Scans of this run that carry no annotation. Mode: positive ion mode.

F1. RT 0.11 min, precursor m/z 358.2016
over 50% | 256.965; 341.093
15 to 50% | 358.201
up to 15% | 98.976; 149.024; 152.062; 215.026; 229.041; 297.986; 313.146

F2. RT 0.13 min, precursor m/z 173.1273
over 50% | 89.035; 112.920; 131.079; 173.125
15 to 50% | 58.068; 60.081; 69.963; 83.050; 113.953
up to 15% | 154.972

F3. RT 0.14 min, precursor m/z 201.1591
over 50% | 98.976; 201.160
15 to 50% | 99.977; 100.041; 159.970
up to 15% | 75.057; 100.110; 139.998; 141.040; 159.146

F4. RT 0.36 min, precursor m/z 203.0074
over 50% | 120.962
up to 15% | 82.944; 104.989; 145.097

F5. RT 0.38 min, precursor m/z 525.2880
over 50% | 525.282
15 to 50% | 307.014; 360.957
up to 15% | 278.899; 278.957; 291.043; 294.042; 442.906; 465.005; 465.041

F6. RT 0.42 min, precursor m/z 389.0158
over 50% | 307.013
15 to 50% | 389.017
up to 15% | 291.039; 329.071

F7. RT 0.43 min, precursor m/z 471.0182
over 50% | 307.013
15 to 50% | 471.018
up to 15% | 291.038; 389.015

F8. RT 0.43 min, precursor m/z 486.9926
over 50% | 307.013
15 to 50% | 486.995
up to 15% | 100.112; 291.041; 389.016; 404.993

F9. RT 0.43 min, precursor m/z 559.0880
over 50% | 307.013; 559.089
up to 15% | 291.039; 329.073; 498.866

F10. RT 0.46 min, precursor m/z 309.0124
over 50% | 309.012
up to 15% | 98.975; 144.929; 160.900; 191.066; 227.128; 248.969; 267.144; 273.185; 291.163

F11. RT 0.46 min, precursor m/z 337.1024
over 50% | 337.105
up to 15% | 96.925; 156.135; 238.118; 249.099; 268.002; 275.072; 279.099; 302.038; 319.199

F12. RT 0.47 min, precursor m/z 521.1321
over 50% | 291.039
15 to 50% | 521.129
up to 15% | 275.062; 307.004; 357.058; 409.161; 439.065; 453.170; 461.031; 476.956

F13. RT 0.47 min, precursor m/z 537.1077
over 50% | 307.013
15 to 50% | 291.038; 455.166
up to 15% | 275.065; 296.925; 307.053; 307.104; 455.041; 455.184; 477.251

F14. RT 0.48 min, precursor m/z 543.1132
over 50% | 543.115
15 to 50% | 291.036
up to 15% | 156.138; 157.134; 160.902; 275.069; 313.096; 409.160; 437.184; 461.168

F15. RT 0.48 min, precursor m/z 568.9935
over 50% | 509.039
15 to 50% | 182.164; 183.005; 307.008; 307.024; 339.017; 389.012; 427.029; 471.012
up to 15% | 135.079

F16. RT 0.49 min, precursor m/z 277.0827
over 50% | 277.085
up to 15% | 98.976; 157.013; 157.051; 162.088; 217.073; 217.083; 219.177; 235.172; 242.182

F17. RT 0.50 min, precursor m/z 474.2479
over 50% | 88.077; 88.113
15 to 50% | 59.064; 387.182; 415.212
up to 15% | 60.066; 70.066; 105.072; 119.086

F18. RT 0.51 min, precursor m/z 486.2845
over 50% | 100.113; 486.285
15 to 50% | 387.182
up to 15% | 55.058; 83.087; 105.071; 121.065; 267.123; 484.741

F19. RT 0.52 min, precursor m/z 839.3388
over 50% | 453.168
15 to 50% | 425.137
up to 15% | 839.341

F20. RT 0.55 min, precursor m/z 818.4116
over 50% | 415.212
15 to 50% | 387.181; 404.207; 432.239; 818.410
up to 15% | 119.086; 135.081; 267.122; 281.139

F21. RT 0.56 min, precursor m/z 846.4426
over 50% | 415.210
15 to 50% | 432.237; 846.439
up to 15% | 119.086; 135.081; 281.139; 295.118; 397.201

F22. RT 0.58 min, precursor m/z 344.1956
over 50% | 327.008; 327.077; 344.197
15 to 50% | 59.064; 98.985; 174.992; 250.999; 286.142
up to 15% | 85.034; 309.236

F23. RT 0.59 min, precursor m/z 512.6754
over 50% | 327.205
15 to 50% | 81.075; 89.060; 97.074; 98.098; 415.208; 453.142; 495.376
up to 15% | 494.326; 495.393

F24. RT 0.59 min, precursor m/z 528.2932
over 50% | 415.210; 528.296
15 to 50% | 119.086; 468.131
up to 15% | 114.092; 135.080; 260.011; 281.134; 327.200; 511.382

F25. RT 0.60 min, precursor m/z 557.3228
over 50% | 143.117; 143.154; 557.320
up to 15% | 286.149; 437.191; 459.201; 497.201; 497.224

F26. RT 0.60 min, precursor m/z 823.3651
over 50% | 437.194
15 to 50% | 409.161; 823.366

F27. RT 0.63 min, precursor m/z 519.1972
over 50% | 437.192
up to 15% | 416.216; 453.181; 459.172; 519.198

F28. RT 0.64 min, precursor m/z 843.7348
over 50% | 429.296; 433.236; 453.160; 455.157; 457.170
15 to 50% | 415.216; 428.273; 429.185; 429.243
up to 15% | 437.206

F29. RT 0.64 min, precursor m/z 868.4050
over 50% | 453.167; 454.172

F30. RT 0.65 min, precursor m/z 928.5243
over 50% | 514.316
15 to 50% | 513.179; 514.184
up to 15% | 415.211; 868.362; 928.524

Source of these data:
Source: Homo sapiens
Study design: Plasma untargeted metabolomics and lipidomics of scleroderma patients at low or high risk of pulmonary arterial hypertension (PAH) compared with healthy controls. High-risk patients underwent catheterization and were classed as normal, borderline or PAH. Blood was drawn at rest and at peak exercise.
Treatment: rest
Clinical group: healthy control
Material: plasma
Method: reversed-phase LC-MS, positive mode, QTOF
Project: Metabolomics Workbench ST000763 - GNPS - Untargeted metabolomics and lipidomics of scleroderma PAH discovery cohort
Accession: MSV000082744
